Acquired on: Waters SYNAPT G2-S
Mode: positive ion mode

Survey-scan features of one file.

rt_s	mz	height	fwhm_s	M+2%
294	261.130	3.9e2	48	-
294	124.087	3.3e2	56	-
299	297.167	2.4e3	16	-
299	181.086	1.8e3	25	-
299	151.923	1.2e3	121	-
299	111.969	3.5e2	64	-
299	266.916	3.1e2	56	-
302	217.159	1.5e3	20	-
302	283.164	8.4e2	25	-
302	193.131	4.5e2	69	-
302	166.959	4.2e2	76	-
302	130.009	3.2e2	61	-
302	427.193	2.9e2	40	-
307	144.993	1.2e3	96	-
307	408.133	3.2e2	20	-
307	131.050	3.2e2	41	-
310	265.142	1.4e3	32	-
310	209.940	1.2e3	84	-
310	141.959	5.7e2	138	-
310	282.222	3.3e2	28	-
310	288.921	3.0e2	28	-
315	239.059	1.6e3	45	-
315	223.095	1.6e3	20	-
315	425.142	1.0e3	52	-
315	245.078	8.0e2	25	-
315	197.917	3.8e2	20	-
319	163.076	1.8e3	16	-
319	107.050	1.2e3	33	-
319	473.198	9.8e2	32	-
319	306.190	8.3e2	61	-
319	329.121	6.0e2	23	-
319	287.917	4.2e2	81	-
319	124.957	4.1e2	73	-
322	126.972	1.5e3	101	-
322	159.957	8.1e2	161	-
322	225.147	8.1e2	16	-
322	116.951	3.3e2	36	-
322	173.983	2.4e2	32	-
327	247.097	2.3e3	25	-
327	409.182	2.0e3	37	-
327	345.188	1.2e3	36	-
327	393.150	8.6e2	28	-
327	137.096	7.3e2	68	-
327	108.082	5.3e2	28	-
327	196.097	5.0e2	28	-
327	331.208	4.8e2	28	-
327	245.165	3.4e2	36	-
327	149.133	3.4e2	28	-
327	199.181	2.9e2	61	-
330	455.181	9.2e2	21	-
330	214.918	7.2e2	98	-
330	135.992	2.4e2	33	-
335	130.050	1.6e3	20	-
335	251.163	4.6e2	25	-
335	201.888	4.0e2	68	-
339	327.168	1.5e3	45	-
339	383.131	5.2e2	24	-
339	179.065	4.5e2	84	-
343	363.104	1.7e3	25	-
343	459.218	1.3e3	28	-
343	391.136	1.1e3	32	-
343	455.193	1.1e3	25	-
343	486.234	7.0e2	28	-
347	239.091	1.2e3	33	-
347	221.116	1.2e3	17	-
347	239.127	7.8e2	25	-
347	279.121	5.9e2	40	-
350	374.254	2.4e3	32	-
350	157.102	2.3e3	24	-
350	385.146	2.3e3	37	-
350	478.171	1.9e3	53	-
350	129.069	1.8e3	75	-
350	423.163	1.7e3	25	-
350	155.086	1.4e3	41	-
350	472.158	1.4e3	33	-
350	440.168	1.3e3	24	-
350	269.136	1.2e3	29	-
350	185.097	7.4e2	25	-
350	205.085	7.2e2	29	-
350	196.975	7.0e2	37	-
355	201.129	2.2e3	33	-
355	187.112	2.0e3	44	-
355	245.117	1.9e3	20	-
355	214.987	1.3e3	61	-
355	421.149	1.1e3	37	-
355	191.071	1.1e3	32	-
355	453.167	1.0e3	20	-
355	449.142	8.9e2	32	-
355	205.123	8.1e2	37	-
355	193.120	6.3e2	37	-
355	481.167	4.1e2	28	-
359	165.091	2.2e3	49	-
359	401.178	1.3e3	20	-
359	433.147	1.2e3	29	-
359	217.123	9.0e2	29	-
359	236.169	8.6e2	45	-
359	412.165	7.8e2	44	-
359	429.144	5.7e2	24	-
364	501.230	1.3e3	32	-
364	239.164	1.1e3	42	-
364	121.065	9.1e2	24	-
364	469.169	7.1e2	24	-
367	219.138	2.1e3	29	-
367	185.116	6.8e2	41	-
372	447.164	2.1e3	16	-
372	223.170	2.0e3	58	-
372	131.086	1.8e3	66	-
372	187.148	1.8e3	54	-
372	233.154	1.5e3	25	-
372	107.086	1.4e3	66	-
372	499.216	1.0e3	46	-
372	203.144	9.2e2	65	-
376	273.221	2.0e3	20	-
376	194.118	1.8e3	29	-
376	235.132	1.7e3	75	-
376	171.118	1.5e3	24	-
376	553.261	1.5e3	49	-
376	128.063	1.4e3	49	-
376	274.113	1.4e3	25	-
376	165.071	1.4e3	33	-
376	479.188	1.3e3	37	-
376	221.154	1.3e3	73	-
376	167.086	1.2e3	44	-
376	185.133	1.2e3	78	-
376	213.164	9.9e2	66	-
376	527.245	9.8e2	24	-
376	259.132	8.4e2	29	-
379	232.997	2.4e3	58	-
379	137.060	2.3e3	37	-
379	161.097	1.6e3	58	-
379	441.173	1.2e3	20	-
379	493.166	1.2e3	21	-
379	397.255	1.1e3	53	-
379	551.246	9.4e2	49	-
384	425.178	1.5e3	61	-
384	181.087	1.3e3	24	-
384	411.234	1.3e3	34	-
384	497.234	1.2e3	37	-
384	163.112	1.2e3	49	-
384	249.148	1.0e3	46	-
384	389.192	9.3e2	49	-
384	209.117	6.8e2	54	-
388	265.141	2.3e3	21	-
388	395.206	2.0e3	45	-
388	229.158	1.9e3	29	-
388	335.221	1.9e3	34	-
388	397.183	1.8e3	29	-
388	273.184	1.6e3	49	-
388	377.193	1.4e3	70	-
388	511.287	1.3e3	46	-
388	409.184	1.3e3	21	-
388	319.151	1.2e3	46	-
388	261.148	1.1e3	82	-
388	233.080	1.0e3	34	-
393	263.163	2.0e3	34	-
393	347.184	1.9e3	34	-
393	323.183	1.9e3	58	-
393	437.177	1.8e3	58	-
393	109.102	1.7e3	63	-
393	247.170	1.6e3	61	-
393	205.159	1.5e3	37	-
393	277.178	1.3e3	53	-
393	339.178	1.2e3	63	-
393	499.249	1.2e3	49	-
393	316.156	1.2e3	17	-
393	495.255	1.1e3	29	-
393	509.236	1.1e3	73	-
393	333.204	1.0e3	46	-
396	511.251	2.5e3	41	-
396	189.164	2.3e3	21	-
396	335.235	2.2e3	25	-
396	433.183	2.1e3	25	-
396	531.219	1.7e3	29	-
396	513.284	1.6e3	29	-
396	301.142	1.4e3	24	-
396	331.190	1.1e3	29	-
396	305.173	9.9e2	61	-
396	549.304	8.7e2	29	-
401	213.147	2.3e3	29	-
401	317.136	2.2e3	37	-
401	539.283	1.9e3	41	-
401	353.194	1.6e3	41	-
401	595.348	1.6e3	24	-
401	307.190	1.6e3	54	-
401	337.163	1.6e3	29	-
401	303.158	1.5e3	46	-
401	409.220	1.4e3	37	-
401	537.266	1.4e3	61	-
401	173.133	1.4e3	53	-
401	251.163	1.3e3	74	-
401	307.152	1.3e3	63	-
401	261.185	1.2e3	29	-
401	177.128	1.1e3	58	-
401	493.240	1.1e3	66	-
401	377.230	1.1e3	53	-
401	363.179	1.0e3	49	-
401	267.123	9.4e2	29	-
401	249.185	9.4e2	71	-
401	215.180	9.0e2	32	-
401	367.209	8.8e2	42	-
401	381.190	8.6e2	45	-
401	491.226	6.0e2	46	-
401	191.144	5.9e2	41	-
405	486.283	2.3e3	20	-
405	217.159	1.9e3	70	-
405	521.198	1.9e3	34	-
405	467.225	1.7e3	49	-
405	175.112	1.7e3	34	-
405	147.117	1.7e3	58	-
405	118.066	1.7e3	61	-
405	393.224	1.7e3	24	-
405	421.220	1.6e3	45	-
405	215.105	1.6e3	20	-
405	335.184	1.5e3	34	-
405	463.194	1.4e3	42	-
405	193.122	1.3e3	61	-
405	395.241	1.3e3	58	-
405	521.271	1.3e3	34	-
405	363.214	1.2e3	21	-
405	453.246	1.2e3	32	-
405	337.200	1.1e3	37	-
405	227.180	9.3e2	37	-
405	439.234	8.5e2	46	-
405	221.117	8.5e2	34	-
405	531.254	8.1e2	24	-
405	351.177	7.9e2	33	-
405	365.229	6.8e2	37	-
405	263.200	6.2e2	32	-
408	495.221	2.4e3	29	-
408	301.180	1.9e3	20	-
408	419.241	1.8e3	34	-
408	105.070	1.8e3	70	-
408	339.268	1.6e3	16	-
408	425.215	1.6e3	33	-
408	379.210	1.4e3	34	-
408	327.163	1.3e3	32	-
408	175.148	1.2e3	82	-
408	359.258	1.2e3	25	-
408	375.215	1.1e3	58	-
408	324.122	1.1e3	12	-
408	519.256	1.0e3	46	-
408	195.138	1.0e3	46	-
408	325.199	9.8e2	20	-
408	321.203	9.4e2	29	-
408	477.243	8.8e2	37	-
408	463.230	8.5e2	29	-
408	497.272	8.5e2	54	-
408	189.128	7.9e2	66	-
413	257.226	2.4e3	24	-
413	563.282	1.8e3	29	-
413	523.252	1.5e3	66	-
413	499.287	8.2e2	41	-
413	553.297	7.1e2	17	-
417	309.204	1.5e3	41	-
417	481.240	1.2e3	49	-
417	513.302	7.8e2	32	-
417	505.239	5.3e2	24	-
421	163.149	2.0e3	51	-
421	479.261	1.0e3	45	-
421	217.121	9.8e2	49	-
421	541.296	9.2e2	49	-
421	351.215	8.9e2	65	-
421	459.196	8.5e2	29	-
421	457.239	6.9e2	32	-
425	325.162	2.0e3	20	-
425	469.239	1.3e3	49	-
425	483.257	8.3e2	42	-
425	291.232	4.5e2	45	-
425	567.315	3.1e2	24	-
430	512.267	1.5e3	20	-
430	308.208	8.2e2	20	-
430	555.311	7.5e2	12	-
430	135.081	4.0e2	25	-
430	271.242	4.0e2	45	-
433	523.288	1.7e3	57	-
433	491.260	1.5e3	20	-
433	438.219	1.3e3	40	-
433	244.264	1.2e3	15	-
433	481.207	8.7e2	20	-
433	383.168	4.8e2	20	-
433	301.138	4.2e2	28	-
433	195.088	4.0e2	36	-
437	279.233	2.4e3	15	-
437	455.263	1.1e3	40	-
437	337.236	7.7e2	28	-
437	515.226	4.7e2	20	-
442	465.209	2.2e3	15	-
442	368.279	1.9e3	20	-
442	271.189	1.8e3	13	-
442	165.092	7.8e2	13	-
442	481.278	7.1e2	28	-
445	419.203	1.1e3	28	-
445	303.159	8.4e2	28	-
445	495.259	6.5e2	32	-
445	217.032	4.9e2	32	-
445	483.292	3.7e2	28	-
445	107.087	2.8e2	35	-
445	280.099	1.8e2	36	-
450	537.302	2.4e3	25	-
450	100.957	2.0e3	157	-
450	495.292	4.9e2	28	-
450	431.241	2.8e2	28	-
450	539.319	2.5e2	28	-
453	350.254	2.1e3	28	-
453	115.965	1.8e3	133	-
453	287.200	1.5e3	45	-
453	117.960	9.5e2	116	-
453	351.255	8.6e2	20	-
453	471.255	8.1e2	37	-
453	239.090	6.6e2	32	-
453	371.162	4.7e2	28	-
453	165.992	4.2e2	36	-
453	233.153	3.6e2	32	-
453	507.294	2.9e2	36	-
458	403.209	1.8e3	15	-
458	293.208	1.8e3	15	-
458	317.137	1.3e3	20	-
458	537.307	8.9e2	32	-
458	181.072	3.0e2	52	-
458	125.072	2.2e2	23	-
461	447.235	2.4e3	12	-
461	367.209	1.9e3	25	-
461	140.995	4.0e2	43	-
461	214.918	3.5e2	56	-
461	309.205	2.4e2	33	-
461	497.308	2.4e2	28	-
465	258.280	2.3e3	16	-
465	329.230	1.9e3	20	-
465	293.173	8.1e2	40	-
465	363.253	2.6e2	32	-
465	133.975	2.0e2	40	-
470	443.201	2.2e3	25	-
470	259.167	1.1e3	23	-
473	573.306	9.4e2	23	-
473	466.299	2.8e2	28	-
473	295.189	2.7e2	36	-
473	132.056	2.3e2	88	-
473	217.884	2.0e2	28	-
478	141.984	1.5e3	138	-
478	337.235	1.4e3	16	-
478	186.187	6.9e2	25	-
478	286.309	5.8e2	20	-
478	268.300	3.1e2	33	-
478	143.981	3.0e2	84	-
478	267.194	2.7e2	36	-
478	279.155	2.5e2	16	-
478	267.157	2.4e2	25	-
481	245.151	4.6e2	48	-
481	125.082	4.0e2	69	-
481	174.090	3.7e2	84	-
486	436.344	9.7e2	28	-
486	325.199	5.3e2	28	-
486	288.922	4.7e2	81	-
486	305.157	3.2e2	97	-
486	116.974	2.0e2	40	-
486	349.181	1.6e2	16	-
489	220.935	3.3e2	84	-
489	226.158	2.6e2	36	-
489	488.283	2.6e2	40	-
489	289.177	2.5e2	40	-
489	305.208	2.4e2	68	-
489	250.180	2.3e2	31	-
493	249.183	1.3e3	28	-
493	501.226	7.8e2	12	-
498	315.193	6.8e2	28	-
498	362.924	4.5e2	20	-
498	311.127	4.4e2	81	-
501	321.203	1.0e3	20	-
501	319.224	8.3e2	23	-
501	329.210	5.4e2	45	-
501	136.049	3.4e2	48	-
501	333.240	2.3e2	28	-
506	385.178	1.4e3	25	-
506	124.965	1.2e3	109	-
506	133.064	1.0e3	128	-
506	293.208	8.6e2	16	-
506	291.193	5.5e2	48	-
506	109.076	3.6e2	40	-
506	138.056	1.5e2	40	-
509	263.198	1.2e3	16	-
509	126.961	6.0e2	96	-
509	102.955	5.3e2	32	-
509	100.511	4.9e2	93	-
509	300.886	4.4e2	88	-
509	414.273	3.5e2	48	-
509	162.102	2.8e2	28	-
509	331.207	2.4e2	65	-
509	189.115	2.3e2	21	-
514	105.034	5.2e2	20	-
514	322.866	2.9e2	28	-
514	107.967	2.2e2	60	-
518	315.178	3.6e2	33	-
518	143.960	3.2e2	89	-
518	163.099	2.5e2	36	-
518	221.163	2.2e2	20	-
521	517.335	1.2e3	28	-
521	317.208	9.4e2	20	-
521	508.385	4.1e2	32	-
521	110.072	3.4e2	51	-
521	306.895	2.3e2	52	-
